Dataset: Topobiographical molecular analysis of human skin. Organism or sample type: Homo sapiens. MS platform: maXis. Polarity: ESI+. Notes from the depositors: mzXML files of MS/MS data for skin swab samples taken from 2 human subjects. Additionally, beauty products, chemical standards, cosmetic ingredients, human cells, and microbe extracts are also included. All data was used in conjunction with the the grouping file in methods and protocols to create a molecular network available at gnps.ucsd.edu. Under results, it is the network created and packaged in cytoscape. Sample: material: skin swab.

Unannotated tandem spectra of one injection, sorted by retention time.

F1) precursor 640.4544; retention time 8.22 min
640.4489 | 46
638.4714 | 36
637.9718 | 76
637.5497 | 5
637.4687 | 100
629.4633 | 13
628.9528 | 14
333.1939 | 7
221.1323 | 8
177.1120 | 5
144.0790 | 4
133.0865 | 5
117.0899 | 5

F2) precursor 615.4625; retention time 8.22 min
615.4564 | 100
613.4648 | 7
612.5758 | 4
609.4197 | 7
607.4470 | 11
606.9439 | 10
413.2863 | 3
400.3424 | 3
356.0714 | 5
346.7986 | 3
333.1873 | 3
295.6912 | 4
177.1130 | 7
135.0925 | 3
133.0868 | 6
107.0853 | 3
102.0679 | 4
90.0643 | 4

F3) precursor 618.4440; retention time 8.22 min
616.4613 | 40
615.9573 | 82
615.4535 | 100
610.4301 | 7
609.4186 | 8
607.9458 | 12
607.4457 | 10
606.9392 | 19
513.3783 | 5
399.2572 | 5
386.8142 | 5
353.2147 | 5
274.1689 | 5
205.1536 | 6
133.0856 | 10
118.0918 | 5
95.0523 | 5
89.0652 | 5

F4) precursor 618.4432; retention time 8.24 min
618.4350 | 75
616.4591 | 92
615.9568 | 100
615.4555 | 96
609.4258 | 12
607.9501 | 14
607.4484 | 28
606.9442 | 36
598.4225 | 8
572.5048 | 8
570.3186 | 7
499.3573 | 7
421.2302 | 6
377.2149 | 9
295.6849 | 8
177.1116 | 12
133.0850 | 15
117.0879 | 8

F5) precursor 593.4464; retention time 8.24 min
593.4429 | 100
588.4003 | 4
587.4027 | 6
585.9327 | 6
585.4305 | 12
584.9276 | 14
544.3972 | 4
486.3547 | 4
459.7849 | 4
389.1754 | 5
387.3968 | 5
377.2315 | 5
350.1832 | 5
306.8564 | 4
177.1108 | 4
133.0851 | 14
117.0936 | 4
102.0710 | 5

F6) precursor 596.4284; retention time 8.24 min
596.4196 | 68
594.4444 | 57
593.9431 | 100
593.4430 | 92
587.4105 | 7
586.4408 | 7
585.9339 | 13
585.4260 | 30
584.9255 | 22
378.3064 | 6
377.9037 | 7
377.2151 | 12
318.2015 | 6
295.6899 | 7
287.6936 | 8
221.1364 | 9
177.1125 | 12
133.0872 | 30

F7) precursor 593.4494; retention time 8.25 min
593.4441 | 100
587.9000 | 3
587.4084 | 6
586.4363 | 2
585.9313 | 6
585.4277 | 14
584.9257 | 15
581.3777 | 2
402.2979 | 2
385.3531 | 2
341.3369 | 4
333.1841 | 2
221.1364 | 2
177.1101 | 4
133.0865 | 6
124.0880 | 2
113.1302 | 2
102.0690 | 2

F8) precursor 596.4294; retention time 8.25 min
596.4239 | 62
594.4463 | 40
593.9445 | 100
593.4427 | 96
588.4113 | 5
587.4072 | 13
586.4329 | 5
585.9322 | 4
585.4320 | 13
584.9276 | 17
507.2729 | 5
469.3969 | 6
461.2599 | 5
377.2084 | 4
309.1874 | 6
177.1098 | 11
133.0857 | 16

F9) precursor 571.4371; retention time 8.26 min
571.4312 | 100
569.4598 | 6
566.3998 | 5
565.8867 | 5
563.9201 | 11
563.4214 | 8
562.9144 | 25
437.2668 | 5
421.2379 | 5
377.8073 | 5
326.7090 | 5
248.8637 | 5
237.1280 | 5
232.1264 | 5
203.1339 | 6
166.0863 | 5
133.0868 | 9
102.0679 | 5

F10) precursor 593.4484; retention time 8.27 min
593.4424 | 100
588.9296 | 3
587.9166 | 3
587.3713 | 3
586.4376 | 3
585.9244 | 5
585.4328 | 14
584.9262 | 23
565.3968 | 3
510.8590 | 3
461.2616 | 3
439.9213 | 3
421.2341 | 4
400.3188 | 3
221.1353 | 3
144.0775 | 3
117.0894 | 5
102.0691 | 3

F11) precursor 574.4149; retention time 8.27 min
574.4083 | 95
572.4308 | 37
571.9296 | 99
571.4286 | 100
565.8967 | 10
565.3949 | 10
564.4259 | 10
563.9173 | 18
563.4166 | 35
562.9189 | 28
554.3908 | 8
421.2361 | 7
287.1715 | 7
265.1657 | 9
217.1064 | 7
177.1102 | 17
133.0866 | 17
102.0680 | 7

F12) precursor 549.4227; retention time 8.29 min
549.4163 | 100
543.8687 | 4
543.3774 | 13
542.4125 | 3
541.9083 | 6
541.8121 | 2
541.4024 | 25
540.8994 | 30
457.3074 | 3
421.2447 | 3
417.2481 | 2
317.7054 | 4
274.1788 | 2
243.1531 | 3
177.1138 | 3
155.1005 | 2
134.0907 | 2
133.0838 | 3

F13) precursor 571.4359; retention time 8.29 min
571.4317 | 100
566.8771 | 5
565.3980 | 8
564.4216 | 7
563.9158 | 11
563.4153 | 13
562.9197 | 18
540.8870 | 5
509.9873 | 4
479.2475 | 5
428.2609 | 5
419.2206 | 4
406.7726 | 5
386.7321 | 6
177.1127 | 12
175.0958 | 4
124.0821 | 5
117.0915 | 6

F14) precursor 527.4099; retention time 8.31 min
527.4023 | 100
524.9837 | 7
524.4173 | 6
521.8691 | 6
521.3638 | 23
520.8938 | 6
520.3947 | 9
519.8972 | 9
519.3898 | 77
518.8892 | 42
482.2550 | 6
392.7474 | 8
380.7846 | 6
361.9135 | 7
253.3024 | 6
177.1133 | 6
133.0873 | 15
124.0791 | 6

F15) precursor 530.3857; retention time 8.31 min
530.3806 | 100
528.3985 | 51
527.9052 | 79
527.4064 | 78
525.2855 | 14
522.3653 | 13
521.8629 | 36
521.3688 | 34
519.8898 | 34
519.3909 | 57
518.8912 | 31
395.7528 | 10
355.7148 | 10
341.3430 | 12
309.1896 | 12
141.1688 | 15
133.0828 | 14
124.0769 | 9

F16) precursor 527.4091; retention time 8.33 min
527.4030 | 100
522.3769 | 6
521.8765 | 10
521.3683 | 22
520.3955 | 4
519.8898 | 29
519.3920 | 43
518.8892 | 68
510.3831 | 6
479.3905 | 6
392.7487 | 6
384.7285 | 6
356.2810 | 4
265.1645 | 4
177.1152 | 11
165.1650 | 4
133.0865 | 12
102.0696 | 11

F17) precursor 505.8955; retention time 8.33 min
505.8930 | 100
500.3525 | 20
499.8496 | 29
499.3578 | 33
498.3787 | 15
497.8737 | 14
497.3782 | 83
496.8788 | 99
481.2773 | 20
467.1131 | 14
415.2484 | 14
371.2290 | 29
362.2253 | 17
318.2013 | 12
243.1493 | 24
209.0846 | 12
133.0864 | 26
102.0698 | 12

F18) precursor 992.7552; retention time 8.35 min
992.7451 | 100
991.2432 | 3
990.7874 | 5
990.6334 | 3
976.7097 | 3
975.7356 | 3
972.5572 | 3
876.2960 | 3
851.7461 | 3
827.5278 | 3
472.2219 | 3
397.2371 | 3
366.3140 | 3
329.9724 | 3
309.2785 | 6
283.2693 | 3
133.0851 | 3
114.0606 | 3

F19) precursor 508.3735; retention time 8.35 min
508.3699 | 66
506.3892 | 27
505.8922 | 53
505.3893 | 65
500.3557 | 21
499.8555 | 17
499.3549 | 35
498.3774 | 15
497.8816 | 21
497.3790 | 43
496.8747 | 100
481.2640 | 12
377.8068 | 11
373.3566 | 10
362.2274 | 12
341.3331 | 15
221.1362 | 15
177.1098 | 15

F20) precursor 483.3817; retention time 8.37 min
481.3164 | 11
481.2668 | 10
478.3499 | 9
477.8391 | 19
477.3441 | 55
475.8682 | 11
475.3663 | 48
474.8636 | 100
466.3493 | 13
421.2292 | 9
385.3589 | 13
351.1912 | 9
348.7148 | 9
342.1965 | 10
341.2189 | 11
196.0919 | 9
177.1107 | 14
160.1069 | 10

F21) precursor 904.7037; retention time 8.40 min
904.6910 | 100
902.6827 | 7
899.5714 | 6
892.2043 | 5
888.6704 | 8
887.6610 | 12
837.6294 | 6
827.4700 | 5
747.8391 | 6
572.6989 | 5
503.2514 | 6
370.3582 | 7
353.2176 | 6
311.2902 | 6
283.2617 | 8
227.1986 | 7
171.1328 | 5
141.1166 | 5

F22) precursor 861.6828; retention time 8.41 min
858.6448 | 66
857.6525 | 83
844.6576 | 100
843.6437 | 80
763.1727 | 56
575.5428 | 54
441.3098 | 54
385.3679 | 54
344.9084 | 54
336.1366 | 49
309.2736 | 80
309.2007 | 56
309.1448 | 51
283.2591 | 49
265.1448 | 56
255.2281 | 63
227.1978 | 80
177.1088 | 93

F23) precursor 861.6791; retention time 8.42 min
861.6700 | 100
858.6448 | 8
857.6453 | 12
844.6392 | 12
843.6414 | 9
762.1469 | 10
730.5108 | 7
541.7699 | 8
435.2834 | 7
408.7956 | 7
354.2313 | 7
341.3462 | 6
326.7087 | 7
311.2968 | 6
309.2781 | 6
234.9317 | 7
227.2024 | 8
177.1117 | 7

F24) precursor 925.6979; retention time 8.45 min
925.6954 | 31
924.0093 | 14
923.0141 | 36
922.0125 | 100
921.7439 | 8
791.0186 | 10
790.0035 | 24
678.9680 | 11
677.9792 | 19
657.9719 | 9
453.9528 | 9
433.9458 | 12
370.9750 | 9
321.9320 | 9
319.9279 | 9
310.2785 | 9
247.9338 | 14
229.9284 | 8

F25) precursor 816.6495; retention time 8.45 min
816.6399 | 100
814.6346 | 5
813.6283 | 12
813.5497 | 8
799.6048 | 15
717.6600 | 5
572.6801 | 5
406.1145 | 5
337.2385 | 5
283.2626 | 6
227.2061 | 6
204.1549 | 4
199.1678 | 4
195.1214 | 5
190.1244 | 5
182.0885 | 4
165.1649 | 4
134.0915 | 4

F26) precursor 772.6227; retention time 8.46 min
770.7769 | 61
763.0632 | 64
756.5925 | 92
755.5833 | 100
490.8190 | 58
442.2628 | 56
353.3186 | 61
337.0961 | 53
311.2888 | 58
284.2975 | 56
283.2659 | 58
268.9526 | 56
265.1731 | 83
256.0115 | 81
227.1950 | 67
207.0169 | 58
177.1115 | 53
133.0841 | 69

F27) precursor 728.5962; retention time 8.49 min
728.5915 | 100
726.4485 | 4
713.5653 | 4
712.5616 | 17
711.5652 | 19
667.5334 | 6
615.7281 | 4
510.8400 | 4
477.7595 | 4
457.8299 | 4
386.3719 | 4
369.7761 | 4
334.1424 | 4
309.2884 | 8
271.2007 | 4
221.1391 | 4
219.1232 | 4
133.0942 | 4

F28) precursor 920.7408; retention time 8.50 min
904.7203 | 20
790.9960 | 29
789.9868 | 36
677.9738 | 100
657.9851 | 25
565.9565 | 48
545.9554 | 29
453.9520 | 44
452.9523 | 22
433.9481 | 20
431.9501 | 28
341.9363 | 28
321.9294 | 43
319.9374 | 21
309.2792 | 33
283.2611 | 41
259.9297 | 23
227.1953 | 25

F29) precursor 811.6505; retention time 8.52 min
810.0858 | 71
808.0881 | 26
807.6039 | 30
713.4855 | 26
670.4130 | 26
657.4667 | 31
645.4162 | 26
593.5926 | 26
408.4779 | 26
353.2926 | 25
311.3197 | 26
311.2881 | 39
310.2880 | 38
309.2727 | 100
285.2692 | 26
283.2699 | 31
255.2321 | 48
182.0913 | 30

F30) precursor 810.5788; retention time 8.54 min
810.5695 | 42
808.7994 | 36
808.7648 | 32
808.5995 | 58
808.0948 | 100
807.5963 | 90
794.1229 | 21
657.8044 | 23
606.1067 | 20
549.5021 | 20
350.1904 | 24
312.2992 | 22
310.2832 | 23
309.2792 | 81
284.2605 | 50
283.2641 | 47
199.1747 | 24
99.0831 | 22

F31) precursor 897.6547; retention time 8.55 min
897.6526 | 100
896.0571 | 8
894.6934 | 18
893.7328 | 15
893.6705 | 14
699.6237 | 8
697.4640 | 9
350.7559 | 8
284.2606 | 8
283.2612 | 9
256.2291 | 9
255.2255 | 12
228.2040 | 14
227.2034 | 14
200.1804 | 8
184.0711 | 9
128.9560 | 8
91.0555 | 8

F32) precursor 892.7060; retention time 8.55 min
891.0590 | 9
890.5859 | 11
743.5016 | 10
638.7057 | 8
529.7725 | 9
474.1852 | 9
431.0748 | 9
423.7504 | 8
327.2441 | 8
311.2927 | 24
284.2665 | 22
283.2647 | 30
256.2326 | 9
255.2242 | 25
228.2041 | 18
227.1981 | 100
200.1679 | 8
199.1681 | 51

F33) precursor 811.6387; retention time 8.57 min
810.0753 | 46
809.5306 | 56
808.5989 | 47
808.1079 | 47
656.9373 | 40
590.7427 | 37
555.3968 | 49
393.7141 | 37
333.6917 | 37
311.2976 | 100
309.2770 | 35
309.2043 | 35
286.2768 | 37
285.2771 | 35
283.2639 | 93
242.8438 | 35
227.1942 | 39
105.0294 | 46

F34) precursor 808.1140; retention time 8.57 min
806.5082 | 14
806.2813 | 14
805.7282 | 17
768.4327 | 15
327.2764 | 14
312.2967 | 14
311.2942 | 35
311.1757 | 15
310.2785 | 20
309.2760 | 56
285.2746 | 32
284.2613 | 24
283.2617 | 44
255.2332 | 100
227.2065 | 16
177.1123 | 22
166.0886 | 14
133.0864 | 39

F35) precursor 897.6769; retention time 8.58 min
895.7096 | 49
894.9149 | 43
894.7098 | 46
893.7053 | 72
892.6978 | 32
698.4773 | 46
686.7263 | 31
676.3975 | 35
541.3069 | 37
399.1651 | 31
382.8354 | 32
312.3047 | 45
311.3176 | 38
283.2663 | 100
265.1611 | 35
256.2375 | 37
227.2005 | 89
201.1718 | 35

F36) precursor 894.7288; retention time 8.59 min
894.7223 | 16
892.7000 | 47
892.6088 | 10
826.5499 | 17
697.8212 | 11
615.5010 | 10
311.2921 | 19
300.2264 | 10
284.2707 | 17
283.2634 | 45
272.6956 | 10
255.2282 | 33
228.2032 | 53
227.1996 | 100
200.1706 | 19
199.1698 | 44
141.1143 | 11
117.0913 | 10

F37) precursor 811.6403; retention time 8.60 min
810.0831 | 88
809.1976 | 65
809.1189 | 43
808.6605 | 65
705.4418 | 49
659.4395 | 88
511.3615 | 39
466.2960 | 55
453.2430 | 39
389.1830 | 41
327.7372 | 53
321.1802 | 49
309.2732 | 41
284.2750 | 47
283.2618 | 100
269.7229 | 49
255.2280 | 61
123.1175 | 39

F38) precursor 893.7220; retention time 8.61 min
891.6948 | 7
891.6074 | 9
890.5879 | 10
837.8605 | 9
793.8205 | 9
774.1536 | 7
311.2927 | 19
283.2614 | 9
255.2344 | 9
229.1985 | 7
228.2019 | 24
227.2016 | 100
199.1693 | 42
184.9030 | 7
175.8755 | 7
167.0689 | 7
152.0919 | 8
124.0835 | 7

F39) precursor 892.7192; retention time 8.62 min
892.7073 | 97
890.1157 | 7
839.8984 | 6
809.0954 | 6
804.7750 | 6
697.4894 | 8
311.2996 | 7
309.2843 | 6
283.2626 | 15
256.2325 | 8
255.2349 | 19
239.1533 | 6
228.2018 | 14
227.1995 | 100
204.0697 | 6
199.1691 | 37
182.0858 | 6
111.0465 | 6

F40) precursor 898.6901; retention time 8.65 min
894.7105 | 88
843.8498 | 46
790.0490 | 49
726.5125 | 53
698.5022 | 91
697.4797 | 53
582.8877 | 46
556.4678 | 44
467.7693 | 44
339.3337 | 49
283.2578 | 86
240.2021 | 72
227.1989 | 63
225.1828 | 44
199.1725 | 100
157.1173 | 51
141.1167 | 51
123.1219 | 44

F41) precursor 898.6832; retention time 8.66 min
869.7992 | 58
848.5638 | 51
727.3599 | 49
725.5486 | 72
698.4762 | 100
697.4786 | 56
669.4494 | 70
643.4581 | 53
596.5317 | 49
465.2061 | 46
369.7811 | 49
361.0704 | 49
354.2088 | 49
311.2992 | 67
283.2427 | 49
256.2376 | 49
255.2361 | 77
228.2053 | 46

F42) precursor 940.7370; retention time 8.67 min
940.7261 | 100
938.7384 | 10
938.1522 | 8
937.7271 | 12
936.7379 | 8
329.2469 | 8
311.2934 | 10
309.2742 | 12
284.2671 | 15
283.2635 | 54
256.2344 | 14
255.2326 | 51
255.2010 | 8
228.2039 | 9
227.2010 | 72
133.0877 | 9
111.1136 | 8
109.1067 | 9

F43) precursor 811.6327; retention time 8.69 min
811.6270 | 100
810.0686 | 6
809.1893 | 6
773.0522 | 6
659.4462 | 7
583.4086 | 4
570.1135 | 5
527.3555 | 5
312.2918 | 5
311.2934 | 10
309.2784 | 14
284.2688 | 9
277.1622 | 5
264.1583 | 5
256.2351 | 9
228.1940 | 10
227.2029 | 12
109.1024 | 6

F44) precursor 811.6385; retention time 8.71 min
811.6263 | 100
809.7798 | 7
809.6328 | 6
808.5953 | 9
807.6709 | 8
645.5827 | 6
555.3987 | 6
505.7703 | 6
446.0590 | 6
402.3341 | 6
365.1466 | 6
312.2949 | 6
311.2924 | 6
309.2720 | 10
283.2663 | 9
256.2333 | 17
171.1371 | 6
128.9492 | 6

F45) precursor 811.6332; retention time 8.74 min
811.6273 | 100
755.5583 | 6
697.7008 | 8
692.4697 | 6
681.6252 | 6
593.4088 | 6
556.3754 | 9
436.8485 | 6
436.3376 | 6
404.0300 | 8
326.7626 | 7
307.2186 | 6
304.1527 | 6
303.2865 | 7
284.2675 | 8
283.2800 | 6
227.1979 | 15
163.0715 | 6

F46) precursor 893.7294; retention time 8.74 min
892.0748 | 6
891.1012 | 12
881.5835 | 6
837.9008 | 6
782.2510 | 6
697.4784 | 9
311.2872 | 10
309.2735 | 13
283.2668 | 18
267.1496 | 6
256.2335 | 14
255.2317 | 50
228.2062 | 16
227.2003 | 100
200.1696 | 7
199.1674 | 49
172.1383 | 9
171.1393 | 32

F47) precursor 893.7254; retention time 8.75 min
771.4788 | 5
697.4823 | 9
579.3417 | 5
313.2909 | 4
311.2884 | 7
283.2681 | 5
256.2345 | 8
255.2336 | 22
228.2059 | 22
227.2012 | 100
200.1743 | 6
199.1689 | 35
172.1442 | 4
171.1393 | 21
137.1327 | 6

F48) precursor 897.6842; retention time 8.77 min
895.7045 | 23
895.6001 | 27
894.7128 | 100
893.7173 | 80
862.4509 | 18
725.5287 | 21
698.4945 | 20
697.4899 | 18
669.4805 | 22
312.3065 | 18
309.2724 | 30
283.2683 | 37
256.2332 | 22
255.2357 | 32
228.2275 | 20
228.2027 | 25
227.2004 | 76
171.1395 | 34

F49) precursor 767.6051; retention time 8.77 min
767.6019 | 100
766.0479 | 18
765.0750 | 17
764.5708 | 10
764.0800 | 12
763.5641 | 9
747.6555 | 8
613.4323 | 7
563.4927 | 7
524.4874 | 8
483.3341 | 15
364.2510 | 8
312.2896 | 7
311.2971 | 15
309.2808 | 29
227.2045 | 10
221.1321 | 7
120.0856 | 7

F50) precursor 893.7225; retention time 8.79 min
893.7094 | 86
892.1130 | 10
891.8726 | 7
891.6098 | 12
891.1144 | 16
890.7675 | 6
890.6342 | 11
889.1414 | 8
515.3903 | 6
284.2675 | 12
283.2617 | 25
256.2350 | 15
255.2334 | 48
229.2014 | 8
228.2034 | 17
227.2006 | 100
199.1707 | 14
171.1368 | 22

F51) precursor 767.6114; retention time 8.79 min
766.0494 | 64
765.5479 | 18
765.0887 | 24
764.5731 | 43
764.0661 | 44
763.5631 | 20
746.4104 | 17
616.3959 | 26
613.4609 | 24
511.3479 | 18
311.2928 | 34
310.2850 | 22
309.2777 | 100
285.2838 | 20
258.1602 | 17
254.2523 | 18
227.1952 | 24
199.1719 | 16

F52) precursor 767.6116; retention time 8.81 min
766.0563 | 54
764.5836 | 17
763.5726 | 49
695.2192 | 17
639.3646 | 23
615.9028 | 34
613.9259 | 18
613.4175 | 32
471.3023 | 16
339.2938 | 16
309.2785 | 100
305.1556 | 19
295.6871 | 19
285.2754 | 21
283.2595 | 18
227.2047 | 15
210.1112 | 17
133.0864 | 21

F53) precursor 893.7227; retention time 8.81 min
893.7112 | 59
891.6172 | 8
881.6190 | 7
791.8501 | 6
716.9418 | 5
697.4932 | 6
579.5331 | 5
403.3790 | 5
311.2953 | 13
284.2700 | 8
283.2644 | 18
256.2311 | 18
255.2322 | 73
228.2068 | 13
227.2003 | 100
200.1736 | 15
199.1718 | 17
171.1374 | 34

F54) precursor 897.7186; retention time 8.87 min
894.7222 | 40
893.7061 | 30
893.5968 | 19
890.5743 | 16
852.8505 | 16
697.4831 | 17
482.3341 | 17
327.2952 | 15
311.2952 | 25
309.2675 | 15
283.2633 | 32
255.2305 | 100
228.2048 | 44
227.2028 | 78
199.1769 | 26
194.9968 | 15
172.1413 | 21
171.1365 | 20

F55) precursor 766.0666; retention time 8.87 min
764.0745 | 100
763.6503 | 35
763.5760 | 87
763.0594 | 23
762.8782 | 19
762.6125 | 22
652.7618 | 17
339.3601 | 17
311.2953 | 38
310.2813 | 39
309.2807 | 92
285.2781 | 34
283.2599 | 25
283.1729 | 17
247.2492 | 17
177.1097 | 19
163.1352 | 19
133.0857 | 32

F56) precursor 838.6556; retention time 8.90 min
838.6457 | 100
836.0379 | 16
835.7028 | 22
835.5580 | 29
756.5648 | 17
669.0657 | 17
604.8793 | 16
537.4890 | 16
472.3996 | 15
337.1075 | 16
311.2889 | 16
269.1422 | 16
255.2310 | 21
250.0789 | 15
227.1995 | 27
184.8933 | 16
149.1373 | 16
133.0819 | 16

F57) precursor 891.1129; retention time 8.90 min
891.1111 | 17
889.1359 | 33
888.8718 | 14
888.6304 | 26
327.2473 | 9
311.2917 | 15
284.2655 | 27
283.2637 | 38
256.2355 | 18
255.2324 | 100
228.2052 | 18
227.2423 | 15
227.2002 | 88
199.1715 | 11
193.2019 | 9
181.0895 | 9
171.1359 | 15
129.0578 | 9

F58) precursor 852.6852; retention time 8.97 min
852.6780 | 100
850.0547 | 16
849.9122 | 6
849.5722 | 9
848.6862 | 8
848.5645 | 6
846.5445 | 6
754.4608 | 6
694.4387 | 6
309.2852 | 8
288.2436 | 7
283.2638 | 47
259.1100 | 6
255.2296 | 35
228.2005 | 13
227.1998 | 32
212.1374 | 6
109.1026 | 7

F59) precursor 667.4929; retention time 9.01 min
667.4888 | 100
665.5280 | 11
665.0032 | 25
664.6146 | 11
664.5187 | 17
312.3011 | 17
311.2934 | 32
303.1448 | 17
284.8111 | 11
284.2745 | 15
283.2628 | 45
256.2337 | 15
255.2300 | 17
228.2042 | 17
227.2013 | 50
222.0852 | 11
215.1772 | 10
184.8923 | 10

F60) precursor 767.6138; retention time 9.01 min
767.6028 | 100
765.5535 | 19
744.8207 | 8
599.6441 | 7
493.4120 | 6
405.3623 | 6
312.2944 | 10
311.2947 | 11
309.2790 | 8
300.2579 | 6
283.2585 | 7
267.1466 | 6
263.8746 | 7
256.2400 | 7
255.2314 | 11
195.1161 | 7
175.1330 | 6
139.9127 | 7
